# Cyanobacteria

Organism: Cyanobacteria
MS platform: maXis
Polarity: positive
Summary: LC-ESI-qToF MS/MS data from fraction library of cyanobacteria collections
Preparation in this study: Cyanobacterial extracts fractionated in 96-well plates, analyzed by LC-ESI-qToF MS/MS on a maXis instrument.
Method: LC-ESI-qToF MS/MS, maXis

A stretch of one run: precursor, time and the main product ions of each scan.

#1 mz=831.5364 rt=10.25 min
226.9496 7
413.2659 100
414.2699 30
427.2820 12
429.2380 4
439.2797 10
441.2975 61
442.3013 15
831.5394 7

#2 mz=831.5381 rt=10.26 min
189.0183 6
216.9228 8
220.1120 6
226.9514 15
301.1403 8
314.1312 6
330.2488 6
342.1487 7
347.7933 6
377.2426 7
413.2672 100
414.2682 50
414.3614 8
415.2767 15
424.2236 8
427.2828 12
428.2878 11
439.2794 24
440.2957 7
440.3447 6
441.2972 100
442.3009 20
443.2516 10
443.3027 14
460.2611 8
547.4749 7
675.4336 7
721.0612 6

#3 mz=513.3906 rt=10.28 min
122.0912 11
123.0453 11
184.8937 13
226.9520 43
241.0073 11
285.2597 14
294.1450 12
301.1323 13
317.8391 13
333.1234 12
338.7997 12
353.1327 11
398.8550 13
413.2685 100
413.3236 11
414.2643 33
419.2456 11
492.1577 11
494.8680 12
495.3285 11
504.2629 10
510.3437 18
510.5528 11
510.5831 19
510.8461 12
511.3167 16
511.7934 12
511.8200 20

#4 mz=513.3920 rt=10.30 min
158.9781 19
184.8876 17
226.9529 35
242.9401 20
250.9141 16
278.8987 16
305.9384 18
306.8955 21
308.9605 17
344.6902 22
353.1441 17
362.9467 17
363.7899 16
374.8900 19
378.9070 16
413.2672 100
414.2649 53
430.9074 18
442.2810 15
468.9788 15
469.3193 15
470.3374 17
493.5585 15
494.5406 16
510.5846 35
511.5586 16
511.5952 17
511.8203 27

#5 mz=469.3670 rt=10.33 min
242.2902 6
427.2840 18
466.3174 7
466.5356 100
467.2928 6
467.5375 66
467.7792 4

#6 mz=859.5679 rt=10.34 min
151.0716 4
226.9508 14
248.0251 5
252.8772 4
259.1649 5
284.8833 4
296.9198 5
318.8724 5
320.8642 4
388.8534 4
396.2954 5
407.7922 4
413.2968 4
415.2534 5
439.2844 13
440.2870 10
440.7753 4
441.1723 5
441.2964 100
441.9879 4
442.2997 48
443.2565 5
443.2986 7
445.3122 4
457.2774 6
466.5358 18
467.5450 8
609.3833 4

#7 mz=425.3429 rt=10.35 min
90.8911 49
143.0661 59
172.9673 60
226.9551 49
245.1059 55
265.2038 53
288.9195 100
289.1923 55
303.3360 52
310.8274 60
315.1548 56
330.6538 65
354.9711 55
357.1530 55
358.8589 56
362.9310 48
380.2286 64
382.8411 49
392.3546 56
394.2610 64
423.3220 57
423.3793 76

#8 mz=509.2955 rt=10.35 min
113.1266 19
121.1319 21
160.9644 18
198.2090 18
216.1846 20
222.9913 18
231.1213 18
233.1530 19
239.2368 24
256.2540 22
270.3116 18
288.9250 18
301.1320 19
306.8990 19
315.1583 29
318.7974 24
372.1873 26
413.2662 52
414.2684 38
431.2523 18
439.2843 23
441.2924 100
442.2927 28
471.2306 18
503.0073 21
506.3069 28
506.5722 18
507.3386 40

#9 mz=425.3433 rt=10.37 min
161.1311 87
190.2102 89
201.9927 89
212.0143 82
218.9204 93
227.9521 100
242.8395 98
275.8222 91
284.9803 87
288.9248 80
289.9101 89
313.9862 78
335.3538 84
380.3759 84
382.1364 100
383.3746 91
418.4832 84
423.1826 93

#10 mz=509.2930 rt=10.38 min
177.1254 15
197.1344 17
214.0914 14
233.1255 15
256.3048 16
257.3127 18
270.3167 16
284.3255 18
306.8941 14
351.2944 18
371.1625 15
375.3427 14
391.3773 14
413.2631 67
413.3204 20
414.2694 17
439.2769 15
441.1549 16
441.2964 100
442.2941 35
447.2539 18
449.1331 15
490.5730 15
506.3427 15
506.5717 14
507.3103 18
507.3441 28
507.5608 14

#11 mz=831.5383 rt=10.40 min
226.9580 5
301.1403 8
413.2658 100
414.2682 33
415.2663 4
416.2651 5
441.2968 60
442.3003 28
443.2993 6

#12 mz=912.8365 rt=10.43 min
158.9621 7
165.0147 7
225.0170 7
226.9547 8
242.9452 7
281.1832 6
292.9172 7
294.9435 7
371.1749 6
374.2295 8
407.2375 7
413.2601 7
417.2875 7
454.8458 7
457.2727 8
466.5333 6
482.7626 8
492.3869 7
494.3704 7
494.5642 100
495.5657 26
522.5935 18
523.6152 11
542.8047 7
549.3159 7
652.8763 7
845.5007 7
909.6180 8

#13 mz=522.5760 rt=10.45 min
184.8894 61
193.0482 24
227.1387 24
252.8748 31
270.3153 76
271.3203 46
358.7045 24
362.9425 27
388.8526 37
389.8436 38
395.2854 36
405.8450 25
410.3844 25
413.2787 25
441.2947 69
442.3104 45
452.4507 30
460.2731 27
460.5557 29
468.6852 25
486.3595 24
501.8030 28
504.4074 25
519.3141 27
520.3850 25
520.5258 45
520.5872 100
520.6386 26

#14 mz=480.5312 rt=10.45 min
191.1393 4
238.1453 4
256.3051 6
326.7713 5
413.2619 7
441.2967 100
442.3026 32
443.3149 4
478.3168 5

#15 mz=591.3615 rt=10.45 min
150.0678 51
177.1676 52
181.0939 51
193.0478 56
211.0616 80
247.1042 47
252.8751 81
263.1220 48
294.1550 49
309.3311 48
320.8638 52
321.1544 66
331.2152 50
360.2139 49
386.8546 52
388.8475 62
419.2420 47
420.8647 47
441.2913 70
456.8389 68
479.2611 95
518.8153 52
521.2117 60
533.2993 50
559.2966 47
587.5757 57
588.3624 57
589.3926 100

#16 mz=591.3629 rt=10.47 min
109.1009 34
166.0543 36
183.8011 42
184.8908 38
192.1064 36
211.0592 45
211.0911 34
211.1489 35
214.0765 37
252.8817 43
256.1362 34
267.1229 39
268.1746 40
307.1123 54
308.1211 37
309.1385 47
351.8134 40
388.8487 67
419.2471 54
441.3018 72
443.2871 34
456.8389 51
479.2580 100
480.2606 66
506.5669 39
535.3188 57
588.4260 49
589.3909 81

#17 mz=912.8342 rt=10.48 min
66.0052 5
158.9645 6
226.9505 18
242.2911 6
337.2150 5
362.9268 7
363.1966 5
409.2079 5
420.8321 7
439.8854 5
441.2954 5
442.3076 6
492.5547 6
494.5645 100
495.5677 27
496.5786 9
522.5994 6
523.5895 6
613.2310 5
628.3602 6
687.3931 6
718.7274 5
803.2742 5
840.7676 5
843.6209 5
854.8612 5
870.2986 5
909.5561 6

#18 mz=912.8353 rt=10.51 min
158.9600 9
159.0788 7
188.1491 7
211.1286 7
226.9511 24
240.8928 7
240.9175 7
284.8092 7
315.0949 9
380.1664 8
431.9280 7
440.1442 9
441.3048 23
449.3740 7
467.8454 7
490.6837 9
492.5366 11
494.5640 100
494.7791 7
495.5665 47
495.8535 7
496.5726 14
522.5964 8
566.9097 7
687.5027 7
776.5262 7
845.6110 13
851.7566 8

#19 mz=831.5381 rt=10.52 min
177.0907 6
178.9548 5
183.1162 5
189.0236 6
216.9264 5
226.9516 12
236.1652 6
240.1303 7
276.1794 9
292.9579 6
361.9155 8
375.1620 8
376.2997 7
411.3039 6
413.2657 100
414.2705 32
415.2804 10
417.2019 7
441.2386 6
441.2969 58
442.2991 22
443.2993 11
484.8461 6
515.7912 6
565.3325 8
575.3042 6
592.8118 6
829.5572 7

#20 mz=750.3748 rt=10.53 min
226.9493 10
227.9702 8
273.1975 9
335.2296 9
335.2660 11
369.2408 8
387.2150 10
441.2911 12
442.3137 8
444.8413 10
462.1756 9
464.3218 11
519.3818 9
540.3589 8
567.4450 8
575.4283 10
633.4640 8
695.3542 13
709.3815 100
709.5206 8
710.3863 65
711.3770 60
711.4572 10
712.3815 32
746.5579 13
746.8370 11
747.4856 11
747.5889 9

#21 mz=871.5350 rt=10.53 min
145.0992 9
192.9071 9
201.1677 9
226.9529 16
252.8796 13
259.1486 8
289.1787 9
378.3719 10
441.3000 13
454.3109 10
457.2711 100
458.2773 30
459.2894 11
489.2373 9
507.3168 8
534.2646 14
593.2720 34
594.2769 11
595.2788 12
596.2914 9
656.4355 8
702.8870 11
782.5791 10
803.2173 9
824.3032 9
867.5976 10
868.5787 14
868.6747 11

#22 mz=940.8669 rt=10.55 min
226.9558 11
241.1243 5
252.8784 9
284.1691 6
312.9538 5
362.9257 7
371.1717 5
376.9253 5
422.8879 4
441.2427 5
441.2957 7
466.5200 5
498.9088 7
509.0511 5
520.3619 5
520.5908 6
521.4202 5
522.5959 100
523.4287 5
523.6000 44
524.6033 13
525.8425 5
528.3419 6
531.2968 5
545.4226 5
679.4787 5
741.7234 5
905.0206 5

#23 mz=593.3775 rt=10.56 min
123.0894 11
149.0578 13
167.0724 23
177.0575 9
195.0681 19
213.0770 53
220.7829 9
226.9515 9
252.8796 11
267.1264 9
283.2698 8
320.8635 8
339.1917 8
362.9390 9
367.2324 8
388.8585 18
421.2530 18
435.2627 9
442.2954 12
462.2618 8
479.2615 10
481.2757 11
482.2927 11
524.3930 8
533.3919 10
534.3836 11
589.8652 9
591.3859 100

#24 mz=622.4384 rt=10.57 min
157.0995 46
165.1299 48
200.9507 44
216.9391 59
226.9439 59
250.0132 48
256.2607 48
264.9222 46
269.9901 54
338.3492 52
340.3567 51
341.3542 41
341.3799 40
396.2003 40
420.8798 84
421.7883 48
441.2917 100
442.3098 41
457.7967 51
485.3596 44
489.7763 44
510.5844 42
522.5399 47
591.1371 41
619.4319 42
620.4031 42
620.6664 40
620.8945 47

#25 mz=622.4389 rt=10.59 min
158.9611 41
175.1340 42
205.1168 51
207.1428 40
215.1067 36
226.9532 100
243.1163 43
252.8728 40
286.8488 44
289.1219 39
322.2331 45
333.2001 37
340.3619 44
347.2560 38
350.8927 48
352.9013 68
362.9236 38
397.1323 51
413.3014 56
441.2973 93
455.3392 49
478.2655 47
518.8300 42
522.6024 39
603.4684 43
604.6032 45
619.4338 72
620.3647 43

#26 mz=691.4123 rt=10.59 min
158.9641 24
159.0769 21
200.9535 25
225.1160 22
233.0826 37
234.0834 29
243.9425 23
251.0920 100
252.0939 34
253.0980 24
269.1028 21
275.1119 22
275.9586 24
277.1753 37
354.9007 21
407.1753 40
430.9179 24
464.2286 34
480.3440 25
519.2925 50
520.2948 23
611.4713 22
631.4144 26
632.4272 28
670.4886 24
671.2052 22
688.4738 68
689.4673 69

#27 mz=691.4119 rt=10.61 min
159.0816 7
161.0937 10
177.0906 10
205.0880 38
207.1010 6
223.1009 13
224.1028 6
233.0823 15
251.0925 100
252.0943 23
261.1106 6
269.1035 7
317.1764 10
325.1663 7
326.1721 7
347.1578 11
407.1689 6
459.2698 10
519.2952 29
520.2911 7
571.3978 6
579.3107 13
580.2998 7
580.3364 8
631.4165 22
632.4202 14
688.4709 43
689.4882 13

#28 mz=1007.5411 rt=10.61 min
591.3803 10
593.3952 9
939.5999 100
940.6020 59
941.6041 29
942.6063 6

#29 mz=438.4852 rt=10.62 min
75.0345 33
192.1481 41
199.8633 31
214.2548 27
219.9648 31
242.2897 54
254.8753 28
284.9038 26
289.7145 25
298.0392 25
299.1088 26
311.0739 33
311.2564 32
315.1604 100
323.0625 31
324.9577 33
325.3704 29
334.7751 26
347.3302 29
379.8067 35
383.7733 29
383.8357 27
393.4128 27
395.1913 27
412.1975 28
413.6940 28
435.4229 26
436.4438 25

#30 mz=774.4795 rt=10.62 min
249.1134 22
270.1484 22
277.1054 74
295.1212 31
306.1730 46
317.1550 22
332.1472 21
334.1667 30
335.1685 21
352.1763 19
407.2436 16
433.1997 16
441.2966 16
490.2413 16
519.2997 25
540.3282 19
602.3657 28
603.3542 19
636.4869 27
654.4830 17
657.4285 20
662.3913 26
663.3862 16
712.4826 20
714.4955 45
715.5084 24
716.5016 21
772.4975 100
